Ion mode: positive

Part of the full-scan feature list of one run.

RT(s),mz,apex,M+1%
8,158.962,1.5e2,-
9,158.966,1.7e2,-
20,141.962,2.3e2,-
38,158.963,1.5e2,-
41,146.169,1.1e2,-
42,640.885,3.0e2,-
42,268.952,2.0e2,-
42,201.978,1.3e2,-
43,110.001,1.1e3,-
43,223.988,9.8e2,-
43,112.009,4.5e2,-
43,225.993,4.0e2,-
43,151.037,4.0e2,-
43,254.944,3.9e2,-
43,382.935,3.4e2,-
43,384.933,2.4e2,-
43,639.893,1.8e2,-
43,642.880,1.7e2,-
43,114.992,1.5e2,-
43,415.887,1.1e2,-
43,526.905,9.5e1,-
43,111.012,4.2e2,-
43,224.992,3.6e2,-
43,128.023,2.4e2,-
43,383.933,1.8e2,-
43,114.989,1.6e2,-
43,414.880,1.1e2,-
43,269.955,1.0e2,-
44,200.975,3.8e2,-
44,140.965,2.7e2,-
46,510.788,2.0e2,-
47,544.738,6.4e2,-
47,528.765,2.9e2,-
47,190.917,2.0e2,-
47,358.839,1.8e2,-
48,290.846,3.3e3,-
48,206.883,2.0e3,-
48,292.849,1.1e3,-
48,122.926,1.1e3,-
48,208.888,6.3e2,-
48,464.731,3.6e2,-
48,700.644,3.4e2,-
48,124.928,2.0e2,-
49,175.122,6.8e2,-
49,112.899,5.2e2,-
50,185.036,4.3e2,-
50,104.107,3.9e2,-
51,174.894,1.6e2,-
51,130.050,5.3e2,-
52,148.059,8.8e2,-
52,102.059,1.3e2,-
52,147.076,7.2e2,-
54,138.056,4.7e2,-
55,263.019,7.0e2,-
55,116.069,6.7e2,-
56,543.136,1.6e3,-
56,490.185,1.0e3,-
56,325.114,9.1e2,-
56,127.042,3.1e2,-
56,348.076,3.1e2,-
56,177.046,2.1e2,-
56,738.159,1.7e2,-
56,712.206,1.4e2,-
57,383.084,9.8e2,18
57,365.107,9.5e2,-
57,723.204,7.6e2,-
57,503.214,4.9e2,-
57,161.096,1.6e2,-
57,366.115,1.5e2,-
57,725.208,1.2e2,-
57,680.206,1.0e2,-
57,338.103,8.5e2,-
58,859.137,2.5e2,-
58,118.088,3.3e2,-
59,517.014,2.5e2,-
59,797.137,2.0e2,-
59,230.994,1.2e2,-
69,338.107,1.3e2,-
70,148.062,1.1e2,-
71,308.094,3.5e2,-
73,230.993,1.1e2,-
73,141.022,1.5e2,-
78,118.088,3.2e2,-
79,161.096,2.4e2,-
79,340.106,1.9e2,-
80,339.109,3.7e2,-
80,338.099,1.6e3,-
85,150.064,2.4e2,-
86,310.095,1.0e2,-
87,309.099,2.5e2,-
88,308.090,1.3e3,-
91,169.016,2.6e2,-
91,242.993,4.1e2,-
91,227.021,3.4e2,-
91,449.978,1.7e2,-
94,129.023,1.8e2,-
94,215.019,1.5e2,-
107,141.965,1.0e2,-
108,322.087,7.1e2,30
108,643.177,2.7e2,-
